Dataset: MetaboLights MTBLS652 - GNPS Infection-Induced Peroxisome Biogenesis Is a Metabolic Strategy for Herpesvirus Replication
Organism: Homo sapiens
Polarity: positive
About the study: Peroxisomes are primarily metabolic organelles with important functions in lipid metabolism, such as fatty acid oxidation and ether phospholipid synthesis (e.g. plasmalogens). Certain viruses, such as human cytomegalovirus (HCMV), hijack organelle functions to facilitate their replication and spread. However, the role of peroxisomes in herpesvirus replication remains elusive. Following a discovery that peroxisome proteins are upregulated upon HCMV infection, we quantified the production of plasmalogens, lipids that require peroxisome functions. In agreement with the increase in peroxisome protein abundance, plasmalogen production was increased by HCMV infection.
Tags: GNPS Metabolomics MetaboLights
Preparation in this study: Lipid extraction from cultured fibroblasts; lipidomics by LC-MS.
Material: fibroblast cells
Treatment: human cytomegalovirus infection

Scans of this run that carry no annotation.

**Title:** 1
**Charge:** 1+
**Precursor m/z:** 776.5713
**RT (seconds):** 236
      Mass     I(rel)
   758.292       1000
   759.065        839
   729.473        333
   655.131        168
   730.086        140
   731.535        125
   662.164        119
   511.671        107
   695.222         96
   577.957         87
   308.694         86
   281.035         82
   741.034         79
   633.111         79
   744.210         77
   524.298         75
   341.877         74
   419.962         69
   640.246         67
   676.233         66
   482.969         64
   653.797         62
   370.702         61
   715.039         55
   726.460         49
   629.167         45
   531.417         45
   683.750         43

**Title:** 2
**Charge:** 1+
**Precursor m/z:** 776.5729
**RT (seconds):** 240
      Mass     I(rel)
   759.141       1000
   730.023        455
   758.283        339
   739.994        172
   744.253        150
   596.259        131
   309.277        114
   281.160        112
   370.837        109
   490.121        104
   672.788         87
   626.907         78
   637.216         78
   726.865         72
   715.873         71
   495.217         69
   408.967         67
   622.387         61
   363.968         58
   671.286         55
   735.121         52
   635.547         52
   655.127         47
   674.709         46
   755.833         38
   731.333         34
   728.750         33
   716.750         31

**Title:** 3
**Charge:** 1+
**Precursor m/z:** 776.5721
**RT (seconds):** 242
      Mass     I(rel)
   758.886       1000
   757.948        631
   759.415        383
   729.891        382
   740.028        203
   714.694        149
   739.350        144
   524.420        125
   708.874        118
   661.952        115
   444.420         98
   735.058         78
   699.215         74
   614.134         73
   659.950         71
   634.298         71
   620.113         71
   685.226         68
   713.953         66
   744.313         59
   503.034         58
   683.040         58
   697.218         56
   681.781         53
   590.950         52
   707.792         51
   732.275         50
   352.869         47

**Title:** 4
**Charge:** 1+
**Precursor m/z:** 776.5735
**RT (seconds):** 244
      Mass     I(rel)
   759.197       1000
   758.528        189
   758.007        135
   678.151        117
   696.490        114
   723.201        111
   654.838         99
   538.864         91
   691.496         83
   715.335         75
   686.878         62
   324.952         59
   629.194         58
   337.134         57
   672.961         57
   387.192         55
   373.104         52
   654.205         48
   504.200         47
   655.802         47
   370.714         46
   276.886         45
   525.042         44
   359.380         44
   471.287         43
   481.376         36
   581.750         35
   431.083         29

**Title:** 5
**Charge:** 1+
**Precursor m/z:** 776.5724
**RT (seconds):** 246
      Mass     I(rel)
   758.935       1000
   758.124        214
   747.308        149
   584.233        101
   635.399         96
   591.147         93
   574.285         85
   744.573         78
   717.032         63
   666.116         60
   494.376         57
   707.864         56
   729.875         55
   734.388         55
   687.281         52
   696.870         52
   693.623         52
   708.788         51
   660.045         42
   731.040         40
   697.959         39
   670.633         38
   619.210         37
   726.787         37
   541.128         37
   712.961         37
   716.371         35
   655.959         35

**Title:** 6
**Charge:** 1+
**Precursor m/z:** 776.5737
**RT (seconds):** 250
      Mass     I(rel)
   759.053       1000
   758.303        269
   729.750        219
   696.781        100
   547.092         75
   730.338         66
   417.452         59
   740.093         57
   300.930         56
   658.631         51
   760.359         48
   688.206         48
   712.212         47
   754.038         47
   718.383         46
   685.002         46
   591.330         45
   311.300         44
   757.744         43
   551.197         41
   640.627         40
   717.037         40
   434.119         39
   544.453         37
   747.722         36
   352.947         35
   740.615         34
   601.115         34

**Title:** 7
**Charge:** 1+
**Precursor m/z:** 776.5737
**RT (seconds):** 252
      Mass     I(rel)
   759.247       1000
   758.665        977
   397.132        210
   757.921        183
   380.246        127
   495.993        122
   743.992        119
   761.628        113
   321.109         92
   625.953         83
   591.190         78
   256.779         70
   266.888         68
   701.212         66
   527.112         65
   729.214         63
   729.883         63
   681.216         62
   344.050         61
   732.786         61
   278.905         61
   343.281         60
   300.130         60
   330.033         60
   715.789         57
   715.118         52
   561.955         52
   669.954         51

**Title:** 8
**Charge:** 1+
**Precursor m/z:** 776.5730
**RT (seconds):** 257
      Mass     I(rel)
   758.997       1000
   759.580        322
   729.983        266
   740.319        229
   353.167        170
   308.920        159
   264.921        107
   713.466         94
   662.005         81
   373.876         79
   682.782         65
   758.468         56
   702.372         56
   638.199         55
   717.446         55
   591.132         53
   714.223         52
   370.877         52
   546.449         50
   341.959         47
   757.955         47
   379.461         46
   519.208         44
   257.037         42
   673.794         41
   296.714         40
   544.298         39
   607.957         38

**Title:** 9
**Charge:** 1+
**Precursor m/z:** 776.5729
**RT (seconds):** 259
      Mass     I(rel)
   759.143       1000
   758.507        347
   591.184        184
   757.822        168
   729.793        138
   655.088         97
   739.822         95
   683.000         85
   728.942         82
   624.536         58
   708.122         52
   495.117         49
   639.464         49
   691.048         48
   713.357         46
   256.291         43
   733.291         39
   737.877         37
   477.213         37
   299.048         36
   702.364         35
   635.157         33
   265.051         33
   512.708         31
   324.956         30
   368.130         30
   726.333         30
   243.042         30

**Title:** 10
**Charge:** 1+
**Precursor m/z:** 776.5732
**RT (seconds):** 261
      Mass     I(rel)
   759.078       1000
   758.265        214
   355.135        124
   661.874         89
   646.208         73
   520.174         72
   717.345         64
   715.552         61
   582.966         59
   645.106         56
   684.037         55
   652.109         54
   449.962         53
   729.619         53
   652.888         52
   605.276         51
   429.049         49
   732.966         48
   282.945         46
   726.303         45
   608.211         45
   510.385         45
   681.794         43
   733.617         42
   635.046         39
   284.952         36
   678.295         33
   300.957         33

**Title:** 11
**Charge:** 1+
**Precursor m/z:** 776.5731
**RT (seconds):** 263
      Mass     I(rel)
   758.902       1000
   759.478        314
   758.108        248
   730.144        208
   370.847        198
   738.038        133
   660.371        106
   428.854         88
   561.917         83
   740.538         81
   617.273         80
   390.029         76
   397.139         75
   488.038         75
   467.040         73
   602.294         73
   648.295         71
   689.220         66
   484.039         66
   290.711         59
   300.782         58
   708.781         57
   716.037         55
   492.203         54
   707.959         49
   736.620         48
   445.917         42
   502.833         35

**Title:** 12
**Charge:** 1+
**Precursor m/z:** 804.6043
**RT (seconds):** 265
      Mass     I(rel)
   786.482       1000
   787.206        821
   770.573        213
   524.025        197
   683.553        115
   771.500        102
   744.786         94
   758.016         84
   587.242         70
   718.908         67
   736.464         64
   759.196         63
   768.861         62
   772.295         60
   398.863         59
   592.126         57
   667.464         56
   735.208         55
   415.171         54
   566.712         51
   705.214         50
   627.545         49
   548.788         47
   634.794         45
   440.039         44
   638.548         43
   463.872         42
   389.131         41

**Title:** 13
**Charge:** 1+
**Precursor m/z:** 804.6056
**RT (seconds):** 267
      Mass     I(rel)
   786.891       1000
   786.026        329
   699.560        106
   726.955        105
   706.042         97
   524.253         94
   525.423         86
   768.164         85
   757.762         85
   571.971         59
   717.454         59
   355.085         57
   771.538         50
   770.446         47
   659.456         44
   284.869         44
   736.217         42
   722.363         40
   501.211         38
   787.713         37
   754.136         37
   599.366         36
   709.950         36
   680.291         35
   591.296         35
   682.875         30
   795.956         30
   412.917         29

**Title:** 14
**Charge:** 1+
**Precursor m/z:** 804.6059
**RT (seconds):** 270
      Mass     I(rel)
   786.945       1000
   786.252        617
   743.164        223
   735.907        211
   683.264        183
   438.008        176
   674.331        148
   352.911        131
   775.880        114
   592.246        106
   740.660        105
   666.510        101
   308.947         99
   311.192         98
   488.781         89
   760.197         79
   787.610         78
   715.888         74
   584.126         73
   310.379         72
   524.208         72
   537.864         72
   364.210         71
   475.045         62
   460.960         61
   547.790         58
   685.036         55
   539.083         51

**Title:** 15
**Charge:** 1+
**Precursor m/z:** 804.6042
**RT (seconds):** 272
      Mass     I(rel)
   787.219       1000
   785.950        884
   786.709        830
   757.886        759
   524.230        674
   488.958        482
   561.998        344
   762.181        329
   548.284        309
   760.244        257
   504.961        246
   706.036        215
   767.123        193
   562.531        183
   685.366        179
   770.622        169
   768.085        167
   750.280        156
   792.702        142
   746.210        127
   678.377        126
   754.878        122
   563.960        114
   588.116        112
   663.205        112
   591.283        111
   682.539        107
   705.464        104

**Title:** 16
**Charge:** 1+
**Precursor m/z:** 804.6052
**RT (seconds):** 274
      Mass     I(rel)
   787.266       1000
   786.736        941
   786.018        796
   546.133        263
   767.892        232
   706.065        211
   683.040        191
   770.755        174
   524.124        172
   778.016        135
   307.202        118
   771.293        114
   308.878        104
   502.869        102
   769.358         96
   720.029         95
   364.037         89
   672.532         85
   428.793         81
   572.123         79
   489.043         77
   697.875         75
   654.626         75
   372.886         72
   326.796         71
   739.119         71
   765.866         70
   627.950         68

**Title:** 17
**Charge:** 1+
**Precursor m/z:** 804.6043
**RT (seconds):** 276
      Mass     I(rel)
   786.944       1000
   786.168        231
   525.174        117
   524.252         96
   705.954         95
   309.120         86
   562.248         85
   783.619         84
   696.193         84
   743.035         84
   354.747         74
   420.071         72
   770.786         65
   682.894         61
   645.055         57
   681.135         57
   631.294         53
   772.366         53
   655.214         52
   744.780         48
   602.220         46
   710.291         46
   329.046         45
   769.034         42
   773.951         41
   712.000         38
   488.917         27
   588.167         26

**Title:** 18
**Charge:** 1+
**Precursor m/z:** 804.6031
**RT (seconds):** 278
      Mass     I(rel)
   787.169       1000
   786.258        913
   746.458        224
   758.543        209
   673.904        177
   610.907        171
   524.023        151
   757.983        147
   735.926        130
   355.066        114
   770.756        109
   682.861         93
   546.871         90
   488.840         89
   784.278         88
   768.024         86
   629.204         84
   548.955         81
   561.206         77
   627.415         76
   747.391         75
   441.194         73
   745.217         72
   329.123         69
   309.049         62
   440.369         57
   356.796         55
   562.119         54

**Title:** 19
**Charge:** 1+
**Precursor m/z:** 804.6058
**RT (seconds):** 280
      Mass     I(rel)
   786.163       1000
   787.260        932
   786.706        870
   757.794        702
   761.247        312
   488.820        265
   770.442        234
   590.843        226
   523.238        225
   766.408        218
   753.992        204
   326.865        190
   548.500        179
   649.691        155
   707.293        141
   329.196        134
   589.295        130
   706.106        126
   430.806        121
   772.291        119
   689.203        117
   770.964        112
   498.034        107
   699.290        102
   682.990         98
   674.630         94
   583.877         94
   637.874         90

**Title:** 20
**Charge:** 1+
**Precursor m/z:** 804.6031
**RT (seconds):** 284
      Mass     I(rel)
   786.326       1000
   787.192        799
   770.676        694
   758.017        427
   309.027        323
   736.238        297
   328.883        277
   742.984        232
   768.260        196
   267.269        186
   705.695        180
   682.616        174
   674.553        148
   725.541        144
   740.857        143
   591.295        142
   342.382        134
   698.797        132
   729.278        127
   761.361        124
   488.879        118
   711.969        117
   524.465        110
   676.294        105
   546.036        104
   716.706        104
   746.046        103
   776.456         99

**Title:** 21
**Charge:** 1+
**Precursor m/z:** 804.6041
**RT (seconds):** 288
      Mass     I(rel)
   786.161       1000
   787.249        777
   768.316        255
   758.063        186
   778.254        176
   770.693        169
   760.249        159
   543.168        142
   743.206        122
   488.884         99
   716.583         99
   364.114         96
   651.796         89
   758.784         88
   772.834         87
   621.622         78
   562.200         71
   523.878         63
   674.540         62
   328.949         60
   707.359         58
   663.541         56
   282.863         55
   280.787         51
   731.917         50
   547.873         49
   480.043         49
   489.793         46

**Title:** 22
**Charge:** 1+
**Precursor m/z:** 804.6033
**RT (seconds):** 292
      Mass     I(rel)
   786.010       1000
   787.147        864
   786.589        788
   742.967        418
   770.494        386
   662.938        296
   757.876        282
   548.729        236
   633.695        186
   668.254        178
   740.174        168
   609.132        157
   683.417        143
   772.800        143
   488.880        140
   591.115        133
   553.049        126
   745.194        119
   601.451        118
   328.782        113
   784.197        107
   353.121        104
   716.034         92
   561.885         90
   510.368         88
   515.213         87
   604.212         87
   568.167         82

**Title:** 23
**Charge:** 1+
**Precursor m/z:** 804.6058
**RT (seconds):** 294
      Mass     I(rel)
   786.664       1000
   770.577        361
   562.069        303
   785.997        270
   780.416        246
   787.226        234
   757.819        227
   742.922        194
   772.341        180
   741.285        148
   706.145        138
   748.110        101
   768.527         92
   741.969         84
   771.789         84
   590.787         82
   759.883         75
   645.218         75
   590.198         73
   719.219         71
   760.884         70
   488.200         67
   676.382         66
   540.876         64
   411.202         61
   548.957         60
   558.750         58
   548.203         56

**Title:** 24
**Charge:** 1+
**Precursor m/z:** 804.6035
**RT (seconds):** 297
      Mass     I(rel)
   786.891       1000
   786.168        593
   787.407        472
   705.957        303
   548.316        177
   524.282        166
   420.948        161
   563.127        156
   583.662        152
   657.744        139
   656.883        126
   491.964        103
   415.114         93
   491.113         91
   663.529         89
   740.289         76
   758.696         73
   715.282         67
   422.127         64
   546.289         62
   529.083         60
   735.500         53
   733.667         52
   329.000         50
   381.000         46
   712.083         44
   708.083         42
   548.917         39

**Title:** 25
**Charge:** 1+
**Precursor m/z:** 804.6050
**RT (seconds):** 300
      Mass     I(rel)
   787.222       1000
   785.835        612
   548.814        459
   735.988        418
   772.002        318
   780.924        231
   414.872        222
   705.961        220
   629.958        180
   761.702        151
   591.208        123
   529.452        104
   665.630        104
   770.949        102
   667.125        100
   704.538         97
   479.216         96
   668.126         87
   773.250         83
   528.500         83
   492.083         82
   489.042         80
   525.083         71
   689.917         70
   602.333         65
   745.083         63
   688.500         54
   469.417         52

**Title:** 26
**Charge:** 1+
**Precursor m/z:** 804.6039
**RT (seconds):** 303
      Mass     I(rel)
   786.007       1000
   786.947        766
   564.275        362
   699.194        326
   591.240        292
   766.082        290
   769.241        247
   423.090        243
   668.081        212
   524.060        197
   702.281        182
   484.542        173
   757.835        160
   663.220        156
   504.471        151
   544.041        150
   627.372        139
   546.122        133
   294.866        125
   772.116        121
   703.960        105
   741.292         94
   548.500         87
   648.417         76
   464.250         74
   593.833         73
   742.167         71
   438.250         71

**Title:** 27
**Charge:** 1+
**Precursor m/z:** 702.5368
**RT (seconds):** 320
      Mass     I(rel)
   685.025       1000
   684.164        172
   641.499        155
   656.023        151
   315.077        142
   503.017        121
   428.964         98
   637.964         88
   648.271         86
   490.167         81
   658.905         72
   609.092         71
   664.043         51
   518.695         49
   683.621         47
   431.045         44
   657.133         40
   444.450         37
   413.207         34
   582.455         33
   603.902         33
   638.833         32
   607.954         31
   669.814         31
   548.120         29
   280.833         26
   588.000         22
   271.167         22

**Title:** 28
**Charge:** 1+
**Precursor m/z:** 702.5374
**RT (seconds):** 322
      Mass     I(rel)
   685.010       1000
   655.943        492
   666.316        259
   584.106        136
   685.565        129
   684.148        128
   635.039        101
   315.096        100
   358.869         74
   446.839         71
   221.109         71
   429.049         68
   643.160         61
   223.039         54
   325.054         54
   271.126         50
   463.373         47
   670.470         45
   571.212         44
   590.462         43
   462.531         42
   607.631         41
   604.000         38
   581.869         35
   641.215         35
   597.119         35
   571.750         33
   300.292         29

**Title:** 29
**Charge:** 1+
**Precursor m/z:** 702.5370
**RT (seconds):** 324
      Mass     I(rel)
   685.014       1000
   684.293        134
   658.178        112
   353.112         98
   370.831         92
   656.139         83
   502.459         72
   373.672         62
   665.758         55
   503.148         54
   309.116         51
   355.129         46
   222.958         42
   284.783         39
   611.549         31
   532.791         31
   547.793         31
   432.291         30
   252.917         27
   571.383         27
   600.868         26
   267.284         25
   658.791         25
   517.125         25
   558.210         25
   681.871         25
   519.044         24
   696.289         22

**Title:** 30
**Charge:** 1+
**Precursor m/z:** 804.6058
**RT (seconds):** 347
      Mass     I(rel)
   786.711       1000
   785.898        381
   757.815        278
   488.971        218
   596.623        164
   547.937        156
   743.454        154
   451.964        114
   663.160         92
   772.210         91
   785.037         78
   717.443         71
   669.945         70
   769.053         67
   609.056         66
   759.448         63
   461.030         62
   688.884         55
   749.968         53
   516.213         53
   768.461         52
   794.126         51
   561.622         50
   718.129         50
   326.800         49
   761.969         49
   728.208         48
   713.629         45

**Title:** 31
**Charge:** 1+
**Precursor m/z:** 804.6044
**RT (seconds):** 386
      Mass     I(rel)
   786.192       1000
   786.889        749
   757.571        401
   787.657        230
   769.914        182
   524.306        171
   772.031        166
   441.119        162
   758.449        143
   547.873        139
   548.875        135
   600.192        129
   354.878        122
   503.446        120
   761.453        111
   488.701        102
   670.054        101
   736.112         97
   663.384         92
   719.616         88
   568.458         88
   680.956         88
   746.112         84
   768.628         84
   628.034         83
   705.952         71
   785.503         70
   414.207         67

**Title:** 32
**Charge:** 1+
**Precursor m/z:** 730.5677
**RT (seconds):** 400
      Mass     I(rel)
   713.159       1000
   712.471        504
   691.850        258
   683.976        230
   343.087        215
   601.166        171
   564.194        159
   698.589        158
   562.398        137
   670.921        135
   624.585        113
   694.362        112
   686.012        110
   684.943         90
   514.120         88
   599.699         71
   662.530         64
   533.054         58
   709.804         58
   544.705         53
   625.417         52
   440.791         48
   473.121         47
   484.783         47
   629.457         40
   696.420         40
   585.500         36
   672.333         35

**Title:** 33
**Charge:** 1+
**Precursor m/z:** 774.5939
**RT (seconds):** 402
      Mass     I(rel)
   757.268       1000
   756.716        373
   727.717        252
   711.217        227
   756.055        205
   474.908        170
   645.152        162
   652.754        146
   616.539        128
   742.246        111
   610.003        106
   674.959        100
   342.881         84
   354.962         78
   637.874         78
   714.150         76
   611.193         71
   745.033         66
   652.125         65
   743.867         64
   512.208         62
   458.459         54
   684.126         53
   608.379         49
   646.705         48
   441.128         48
   753.795         47
   428.957         46

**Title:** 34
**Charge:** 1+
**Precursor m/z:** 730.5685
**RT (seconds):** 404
      Mass     I(rel)
   712.846       1000
   671.366        232
   713.510        204
   683.862        192
   686.994        165
   502.941        147
   670.425         94
   600.328         90
   563.040         66
   711.618         64
   529.279         51
   712.123         51
   637.872         50
   373.958         45
   521.028         45
   568.452         45
   557.707         45
   685.114         45
   392.280         43
   525.122         42
   446.719         41
   611.286         38
   527.120         35
   567.861         33
   694.167         32
   602.000         29
   628.000         29
   659.750         28

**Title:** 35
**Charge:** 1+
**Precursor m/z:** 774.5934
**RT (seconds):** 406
      Mass     I(rel)
   756.985       1000
   731.982        226
   730.550        214
   686.254        183
   742.742        175
   562.250        164
   342.878        155
   711.131        143
   682.922        133
   264.960        118
   742.039        101
   728.272         98
   689.798         90
   429.111         89
   696.364         87
   502.782         84
   741.528         82
   738.123         81
   546.944         80
   692.619         80
   756.050         77
   671.031         77
   628.702         74
   565.448         74
   519.038         73
   500.713         71
   382.712         67
   525.710         59

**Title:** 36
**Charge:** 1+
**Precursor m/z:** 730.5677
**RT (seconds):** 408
      Mass     I(rel)
   712.765       1000
   713.316        930
   343.009        259
   683.887        181
   694.309        148
   608.552        144
   711.979        125
   448.843        124
   662.080        117
   583.931        110
   710.088         84
   582.954         79
   641.117         77
   606.777         71
   502.946         67
   633.194         66
   569.108         63
   438.867         62
   629.043         59
   672.224         57
   484.960         56
   651.531         56
   631.963         54
   298.947         52
   486.458         51
   641.707         51
   669.309         50
   478.371         49

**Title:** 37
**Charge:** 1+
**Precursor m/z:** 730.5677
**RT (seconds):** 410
      Mass     I(rel)
   712.937       1000
   683.590        302
   712.313        230
   671.067        150
   669.317        139
   527.228        103
   698.427        101
   641.989         91
   600.484         89
   666.980         81
   308.792         80
   393.133         80
   368.044         79
   653.120         66
   671.787         58
   428.802         58
   473.716         57
   665.108         56
   637.198         55
   700.384         52
   640.875         48
   298.866         46
   446.370         45
   693.971         45
   339.133         42
   477.417         35
   606.583         34
   392.083         31

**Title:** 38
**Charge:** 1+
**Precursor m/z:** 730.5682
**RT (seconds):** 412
      Mass     I(rel)
   713.175       1000
   712.137        598
   601.023        183
   671.156        165
   645.206        110
   562.737        102
   545.040        101
   666.885         89
   685.993         86
   667.530         86
   684.034         82
   221.040         70
   493.226         70
   568.086         69
   701.201         67
   600.455         60
   614.957         57
   339.957         49
   608.868         48
   699.290         48
   661.788         44
   361.417         43
   558.208         40
   714.167         36
   589.167         36
   534.833         33
   503.167         32
   694.750         30

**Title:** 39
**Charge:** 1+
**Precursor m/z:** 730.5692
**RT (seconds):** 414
      Mass     I(rel)
   713.143       1000
   712.399        310
   711.775        169
   669.370        145
   671.154        141
   599.884        127
   600.406        126
   722.126        107
   562.141         95
   670.424         90
   396.916         82
   668.803         72
   688.053         70
   709.780         57
   644.878         56
   632.385         56
   503.064         54
   221.205         54
   382.212         53
   458.778         53
   607.466         49
   694.701         46
   370.370         39
   683.785         37
   404.453         35
   578.000         22
   630.750         22
   477.750         21

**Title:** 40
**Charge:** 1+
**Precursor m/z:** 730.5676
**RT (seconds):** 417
      Mass     I(rel)
   713.027       1000
   712.122        278
   683.688        113
   299.051        109
   600.672         95
   709.953         81
   583.680         70
   474.539         68
   342.682         62
   547.268         62
   393.120         61
   546.069         60
   687.300         48
   599.741         45
   666.698         41
   425.031         39
   383.706         37
   584.951         31
   601.219         30
   610.471         29
   588.867         28
   713.698         28
   562.039         27
   721.614         26
   685.216         25
   591.040         22
   336.961         21
   353.380         21

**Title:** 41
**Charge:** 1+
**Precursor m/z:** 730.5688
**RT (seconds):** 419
      Mass     I(rel)
   713.050       1000
   684.107        239
   712.207        173
   507.686        134
   671.046         99
   597.887         82
   669.049         82
   298.987         72
   710.377         69
   599.968         68
   641.042         67
   616.534         65
   662.833         58
   694.122         53
   584.029         51
   356.790         49
   644.958         48
   680.724         47
   503.447         46
   303.802         46
   480.047         45
   568.134         42
   239.055         42
   600.784         41
   666.048         40
   721.528         38
   613.048         35
   386.050         35

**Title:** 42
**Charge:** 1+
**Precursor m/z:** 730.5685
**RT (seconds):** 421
      Mass     I(rel)
   712.912       1000
   712.151        196
   713.440        186
   545.004        174
   600.482        151
   684.225        144
   309.030        143
   698.141        110
   296.988        109
   709.904        103
   652.919        100
   696.747         94
   265.040         92
   668.262         90
   642.147         89
   561.966         86
   464.133         78
   396.943         70
   670.542         64
   493.282         63
   607.275         63
   597.638         63
   526.952         62
   689.115         61
   641.369         59
   529.127         54
   226.037         54
   379.214         54

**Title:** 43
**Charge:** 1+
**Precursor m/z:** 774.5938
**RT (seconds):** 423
      Mass     I(rel)
   757.147       1000
   755.948        381
   713.733        180
   727.870        142
   507.925         96
   730.547         82
   514.210         81
   728.987         78
   753.789         71
   351.124         65
   473.949         64
   742.531         59
   518.802         58
   354.956         58
   631.723         57
   754.365         56
   697.871         53
   656.955         51
   506.207         46
   236.794         43
   523.707         42
   528.788         42
   370.289         40
   278.293         37
   765.833         35
   633.417         31
   694.167         28
   611.583         27

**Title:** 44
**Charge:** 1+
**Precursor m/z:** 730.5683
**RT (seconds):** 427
      Mass     I(rel)
   713.206       1000
   712.522        312
   683.813        114
   601.087        109
   662.066         92
   649.950         79
   396.738         74
   686.032         61
   669.338         56
   671.558         53
   686.874         51
   694.863         47
   569.449         45
   343.123         45
   583.948         43
   416.110         42
   599.456         40
   238.962         38
   415.197         38
   583.072         37
   454.113         36
   504.955         31
   616.217         31
   711.640         31
   638.046         31
   691.631         29
   527.213         29
   611.879         28

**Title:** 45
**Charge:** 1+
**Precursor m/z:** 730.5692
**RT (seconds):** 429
      Mass     I(rel)
   712.723       1000
   713.290        566
   694.130        371
   600.785        327
   709.908        307
   684.128        270
   671.215        234
   711.961        170
   657.109        139
   503.007        122
   632.024        104
   685.475         98
   405.280         84
   644.869         84
   462.540         83
   243.041         82
   680.706         80
   584.964         78
   650.139         78
   452.200         77
   483.954         74
   386.030         74
   596.802         73
   545.125         72
   644.132         72
   299.045         70
   640.883         69
   662.617         66

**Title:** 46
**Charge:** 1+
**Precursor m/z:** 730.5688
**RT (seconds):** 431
      Mass     I(rel)
   712.909       1000
   600.767        320
   683.768        203
   709.654        171
   694.835        171
   503.059        164
   712.059        163
   684.279        109
   564.118        108
   544.408        101
   594.170         98
   669.297         86
   414.147         75
   672.120         73
   583.224         73
   430.867         65
   589.116         61
   308.922         61
   342.975         59
   672.783         56
   606.915         56
   650.639         53
   568.063         52
   613.539         51
   711.378         51
   684.966         49
   583.866         49
   665.711         48

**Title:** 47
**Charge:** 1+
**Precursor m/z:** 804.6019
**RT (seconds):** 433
      Mass     I(rel)
   786.870       1000
   786.146        706
   757.825        636
   768.736        412
   524.078        296
   772.363        250
   548.257        177
   601.378        155
   540.779        121
   719.623        120
   787.638        119
   414.988        116
   784.290        114
   691.198        108
   488.947        102
   736.543        102
   418.284        100
   682.958         89
   739.455         88
   329.044         80
   788.250         78
   703.453         77
   770.885         75
   780.417         62
   611.833         61
   589.083         59
   591.083         58
   270.833         58

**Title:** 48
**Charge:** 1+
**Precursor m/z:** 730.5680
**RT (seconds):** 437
      Mass     I(rel)
   713.066       1000
   712.310        360
   683.605        203
   698.200        110
   601.591        103
   640.834         91
   343.038         89
   515.203         87
   711.748         85
   563.954         74
   614.713         71
   601.037         63
   411.091         60
   544.632         56
   599.707         52
   397.130         50
   503.388         50
   485.970         50
   680.297         48
   608.880         45
   668.800         43
   353.036         43
   390.048         40
   651.957         40
   561.128         38
   638.917         37
   528.750         34
   504.417         30

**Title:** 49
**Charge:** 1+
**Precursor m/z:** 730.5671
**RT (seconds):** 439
      Mass     I(rel)
   713.133       1000
   712.347        280
   583.500        217
   683.969        198
   503.158        143
   671.082        135
   594.499        102
   711.810        101
   343.125         94
   584.258         88
   649.014         85
   296.873         81
   693.937         74
   579.911         73
   671.911         73
   710.043         71
   683.128         69
   619.224         65
   630.637         59
   564.364         55
   667.374         53
   632.294         52
   624.200         51
   589.217         49
   581.702         47
   620.954         46
   607.287         42
   402.287         37

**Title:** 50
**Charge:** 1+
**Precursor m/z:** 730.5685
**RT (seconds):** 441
      Mass     I(rel)
   712.952       1000
   601.424        236
   713.533        189
   490.582        163
   709.866        139
   712.185        135
   677.448        115
   353.111        104
   688.079        102
   582.863        101
   610.265         95
   694.614         91
   441.043         90
   311.116         80
   560.446         74
   683.878         70
   331.035         67
   339.873         60
   710.538         60
   695.122         55
   567.044         53
   631.750         48
   563.167         48
   691.667         47
   552.917         47
   607.167         47
   704.250         47
   415.083         46

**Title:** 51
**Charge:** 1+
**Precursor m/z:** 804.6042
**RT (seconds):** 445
      Mass     I(rel)
   786.282       1000
   787.001        792
   757.903        325
   524.126        192
   488.878        181
   669.235        157
   355.256        136
   484.834        131
   682.787        121
   684.109         91
   606.523         89
   770.861         86
   777.049         84
   697.047         83
   706.360         77
   783.865         75
   329.285         74
   745.035         72
   794.956         72
   564.958         71
   414.158         69
   723.031         68
   504.877         67
   470.782         66
   476.292         59
   663.710         57
   580.624         56
   561.833         44
